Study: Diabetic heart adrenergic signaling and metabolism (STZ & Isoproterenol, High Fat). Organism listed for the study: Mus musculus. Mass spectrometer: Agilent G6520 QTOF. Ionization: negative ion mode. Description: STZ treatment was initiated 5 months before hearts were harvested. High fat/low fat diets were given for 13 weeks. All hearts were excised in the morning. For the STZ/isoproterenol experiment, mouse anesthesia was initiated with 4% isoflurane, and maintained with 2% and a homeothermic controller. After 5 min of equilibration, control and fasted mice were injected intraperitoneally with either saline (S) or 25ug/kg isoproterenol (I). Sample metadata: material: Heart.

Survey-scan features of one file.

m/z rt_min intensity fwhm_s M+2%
232.988 0.30 2.0e3 9 -
177.029 0.50 1.6e3 22 -
272.868 0.55 1.4e3 61 -
146.019 0.58 1.4e3 14 -
249.022 0.90 1.4e3 46 -
232.986 0.92 2.1e3 63 -
233.030 1.03 2.2e3 35 -
325.012 1.11 2.4e3 109 -
406.137 1.16 2.0e3 167 -
345.069 1.23 1.3e3 15 -
465.108 1.25 1.7e3 31 -
249.023 1.26 1.5e3 37 -
637.179 1.50 1.6e3 386 -
465.108 1.51 1.9e3 5 -
233.028 1.56 2.1e3 19 -
332.252 1.56 1.4e3 46 -
283.250 1.58 2.2e3 11 -
286.895 1.60 1.3e3 25 -
465.117 1.66 1.7e3 33 -
392.271 1.68 1.6e3 176 -
389.289 1.76 1.6e3 100 -
223.015 1.76 1.4e3 12 -
285.083 1.81 2.7e3 184 -
599.205 1.81 1.9e3 190 -
441.110 1.83 6.5e3 752 -
367.224 1.84 1.4e3 139 -
807.956 1.91 2.4e3 20 -
1159.947 1.93 1.6e3 13 -
1121.975 1.96 1.3e3 19 -
289.043 2.01 2.9e3 340 -
286.896 2.06 1.4e3 76 -
465.111 2.24 1.4e3 18 -
233.029 2.26 1.9e3 98 -
193.042 2.42 1.3e3 78 -
272.867 2.46 1.5e3 82 -
249.023 2.59 1.5e3 84 -
275.090 2.74 1.5e3 112 -
465.101 2.81 1.3e3 11 -
249.021 3.01 1.3e3 6 -
325.012 3.05 2.2e3 85 -
232.987 3.14 2.3e3 127 -
367.224 3.19 1.3e3 118 -
332.252 3.44 1.3e3 85 -
210.918 3.47 1.5e3 159 -
249.023 3.49 1.6e3 34 -
195.893 3.52 1.4e3 40 -
136.881 3.62 2.5e3 715 -
345.072 3.64 1.3e3 43 -
233.029 3.72 1.8e3 30 -
249.022 3.72 1.4e3 6 -
233.031 3.92 1.9e3 14 -
465.104 3.95 1.5e3 5 -
233.029 4.02 1.8e3 32 -
255.218 4.05 6.6e3 20 -
599.207 4.05 1.3e3 40 -
465.117 4.10 1.4e3 9 -
249.023 4.17 1.6e3 23 -
227.187 4.18 1.4e3 18 -
283.248 4.27 7.7e3 27 -
389.289 4.30 1.4e3 51 -
249.019 4.30 1.3e3 8 -
248.958 4.35 2.0e3 266 -
285.083 4.38 2.5e3 82 -
232.987 4.53 2.4e3 144 -
233.028 4.55 2.0e3 4 -
274.039 4.76 1.5e3 9 -
233.030 4.78 1.8e3 8 -
345.072 4.83 1.3e3 51 -
210.918 4.90 1.3e3 88 -
286.896 4.96 1.6e3 105 -
159.834 4.99 1.7e3 145 -
249.022 5.03 1.7e3 42 -
233.027 5.06 1.8e3 26 -
274.036 5.11 1.4e3 58 -
193.042 5.11 1.3e3 169 -
233.031 5.14 1.7e3 19 -
325.012 5.21 2.4e3 114 -
275.090 5.21 1.5e3 318 -
465.109 5.36 1.3e3 13 -
345.073 5.39 1.4e3 23 -
233.030 5.46 1.6e3 11 -
233.026 5.67 1.5e3 13 -
636.182 5.71 1.3e3 278 -
233.029 5.84 1.7e3 57 -
285.083 5.89 2.3e3 93 -
325.012 6.32 2.3e3 72 -
325.010 6.45 2.2e3 23 -
367.224 6.54 1.3e3 262 -
134.884 6.70 6.7e3 741 -
599.205 6.75 1.3e3 137 -
406.138 6.80 1.8e3 325 -
274.036 6.82 1.3e3 104 -
233.028 6.95 1.7e3 14 -
285.083 7.02 2.7e3 153 -
392.271 7.23 1.8e3 170 -
233.029 7.27 1.8e3 23 -
177.030 7.40 1.5e3 186 -
289.044 7.50 2.2e3 37 -
286.893 7.66 1.3e3 6 -
345.071 7.95 1.3e3 31 -
